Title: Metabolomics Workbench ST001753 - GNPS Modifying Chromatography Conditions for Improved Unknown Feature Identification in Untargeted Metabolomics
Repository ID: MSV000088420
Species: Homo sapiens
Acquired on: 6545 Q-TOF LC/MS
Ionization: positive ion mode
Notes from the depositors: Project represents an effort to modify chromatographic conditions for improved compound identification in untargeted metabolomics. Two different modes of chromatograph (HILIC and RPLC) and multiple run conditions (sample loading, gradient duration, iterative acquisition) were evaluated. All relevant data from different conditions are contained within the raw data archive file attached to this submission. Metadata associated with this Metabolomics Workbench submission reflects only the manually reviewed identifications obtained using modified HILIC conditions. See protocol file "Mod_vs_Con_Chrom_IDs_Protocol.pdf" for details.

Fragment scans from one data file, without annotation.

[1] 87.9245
	41.038 ... 2
	42.035 ... 13
	43.055 ... 37
	44.051 ... 21
	45.055 ... 28
	46.065 ... 29
	46.988 ... 100
	55.935 ... 32
	55.957 ... 32
	56.965 ... 4
	58.061 ... 6
	69.934 ... 6
	70.942 ... 14
	71.930 ... 8

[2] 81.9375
	40.987 ... 19
	53.040 ... 100
	53.072 ... 3
	55.042 ... 48
	55.052 ... 41
	55.075 ... 2
	64.975 ... 6
	67.041 ... 21
	80.058 ... 17

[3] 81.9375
	40.989 ... 40
	41.040 ... 100
	53.039 ... 66
	67.041 ... 7

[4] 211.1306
	41.039 ... 30
	80.960 ... 4
	99.054 ... 12
	109.043 ... 9
	125.029 ... 32
	125.095 ... 6
	132.905 ... 23
	138.961 ... 21
	151.866 ... 29
	157.102 ... 31
	161.024 ... 15
	162.985 ... 5
	164.924 ... 22
	166.959 ... 18
	183.849 ... 9
	192.868 ... 15
	193.079 ... 19
	211.130 ... 100

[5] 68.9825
	41.040 ... 30
	41.199 ... 52
	42.034 ... 100

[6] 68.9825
	41.038 ... 33
	42.035 ... 100
	52.939 ... 28
	68.979 ... 16

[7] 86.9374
	41.040 ... 17
	42.966 ... 32
	43.055 ... 16
	44.050 ... 6
	45.034 ... 4
	45.051 ... 15
	46.987 ... 4
	53.939 ... 15
	55.935 ... 28
	56.049 ... 11
	56.943 ... 17
	57.057 ... 11
	57.942 ... 10
	58.932 ... 15
	69.934 ... 100
	69.961 ... 3
	70.942 ... 40
	72.936 ... 11

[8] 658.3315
	112.087 ... 4
	243.132 ... 1
	440.185 ... 1
	474.232 ... 1
	483.153 ... 2
	537.294 ... 1
	546.295 ... 2
	550.276 ... 1
	551.296 ... 1
	602.307 ... 3
	610.734 ... 3
	612.318 ... 1
	630.333 ... 13
	631.328 ... 1
	640.315 ... 5
	649.541 ... 1
	653.330 ... 2
	658.330 ... 100

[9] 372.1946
	46.066 ... 5
	116.071 ... 7
	129.100 ... 3
	170.097 ... 3
	193.096 ... 12
	194.105 ... 4
	207.185 ... 3
	220.119 ... 3
	235.153 ... 3
	242.863 ... 3
	250.166 ... 45
	251.177 ... 5
	253.187 ... 4
	268.995 ... 3
	283.105 ... 5
	283.146 ... 100
	284.151 ... 9
	372.195 ... 3

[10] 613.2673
	121.049 ... 1
	437.235 ... 44
	438.237 ... 4
	539.798 ... 1
	613.267 ... 100

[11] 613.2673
	437.235 ... 53
	438.238 ... 2
	613.267 ... 100

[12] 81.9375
	40.988 ... 76
	41.041 ... 100
	78.042 ... 78

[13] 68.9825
	40.541 ... 5
	41.039 ... 44
	42.035 ... 100
	42.064 ... 3
	42.179 ... 2
	53.939 ... 9

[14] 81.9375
	53.040 ... 100
	53.061 ... 5
	67.043 ... 61

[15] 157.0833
	49.945 ... 17
	52.948 ... 75
	56.964 ... 16
	70.066 ... 18
	71.951 ... 14
	72.081 ... 16
	82.997 ... 27
	83.033 ... 14
	83.930 ... 70
	94.946 ... 20
	96.020 ... 19
	96.937 ... 100
	97.038 ... 27
	98.062 ... 11
	113.964 ... 31
	116.059 ... 24
	117.072 ... 12
	130.063 ... 13

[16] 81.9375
	40.985 ... 64
	41.039 ... 53
	41.069 ... 3
	46.984 ... 12
	53.039 ... 32
	54.042 ... 28
	67.042 ... 100
	80.047 ... 76
	80.076 ... 4

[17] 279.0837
	51.939 ... 19
	61.039 ... 8
	96.925 ... 3
	146.900 ... 4
	149.003 ... 25
	149.130 ... 10
	172.049 ... 38
	186.972 ... 32
	187.993 ... 27
	204.834 ... 29
	217.040 ... 23
	217.088 ... 2
	229.104 ... 15
	230.905 ... 13
	260.890 ... 27
	261.072 ... 100
	261.228 ... 6

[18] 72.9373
	44.994 ... 10
	45.035 ... 6
	45.053 ... 2
	52.031 ... 1
	55.935 ... 59
	56.052 ... 2
	57.057 ... 3
	72.937 ... 100

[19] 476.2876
	45.014 ... 4
	45.034 ... 3
	74.022 ... 3
	115.056 ... 66
	120.080 ... 3
	133.084 ... 5
	158.084 ... 4
	159.082 ... 100
	160.085 ... 6
	161.117 ... 4
	177.107 ... 3
	186.128 ... 3
	203.108 ... 53
	217.136 ... 3
	247.132 ... 4
	249.154 ... 4
	254.160 ... 3
	335.185 ... 3

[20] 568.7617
	110.071 ... 3
	254.161 ... 3
	445.658 ... 4
	452.691 ... 3
	523.717 ... 7
	530.242 ... 3
	538.748 ... 9
	539.241 ... 3
	539.740 ... 3
	545.251 ... 4
	551.239 ... 3
	553.751 ... 21
	554.252 ... 18
	554.752 ... 4
	559.753 ... 12
	560.262 ... 10
	560.760 ... 4
	568.760 ... 100

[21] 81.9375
	40.027 ... 90
	53.039 ... 100
	54.033 ... 65
	67.040 ... 22
	80.057 ... 68

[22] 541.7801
	70.064 ... 3
	98.059 ... 3
	157.107 ... 6
	463.726 ... 9
	464.229 ... 9
	474.256 ... 3
	488.253 ... 3
	502.039 ... 2
	511.756 ... 7
	512.253 ... 8
	521.263 ... 2
	523.210 ... 3
	526.772 ... 9
	532.743 ... 3
	532.778 ... 7
	533.276 ... 12
	533.776 ... 5
	541.777 ... 100

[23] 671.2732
	399.078 ... 1
	437.233 ... 1
	495.144 ... 1
	495.240 ... 33
	496.245 ... 4
	543.242 ... 1
	622.865 ... 1
	671.272 ... 100

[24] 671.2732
	72.080 ... 1
	98.918 ... 1
	437.232 ... 1
	491.891 ... 1
	495.239 ... 30
	496.245 ... 3
	573.075 ... 1
	593.905 ... 1
	595.688 ... 2
	597.187 ... 1
	598.718 ... 1
	608.796 ... 2
	615.668 ... 1
	622.369 ... 1
	643.223 ... 1
	657.336 ... 1
	660.723 ... 1
	671.271 ... 100

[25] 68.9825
	40.987 ... 30
	42.035 ... 100
	42.064 ... 4

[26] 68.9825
	41.559 ... 21
	42.033 ... 100
	52.940 ... 22
	68.986 ... 4

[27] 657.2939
	308.066 ... 1
	396.672 ... 1
	401.116 ... 2
	481.260 ... 32
	482.270 ... 2
	612.006 ... 1
	640.213 ... 1
	657.292 ... 100

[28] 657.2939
	70.065 ... 1
	316.193 ... 1
	323.153 ... 2
	478.994 ... 1
	481.256 ... 33
	482.260 ... 4
	576.349 ... 1
	598.023 ... 1
	626.135 ... 1
	657.291 ... 100

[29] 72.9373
	42.035 ... 3
	45.034 ... 12
	45.053 ... 2
	55.935 ... 100
	72.937 ... 100

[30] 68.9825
	41.002 ... 95
	41.039 ... 67
	42.034 ... 41
	42.058 ... 3
	65.965 ... 100
	65.999 ... 7
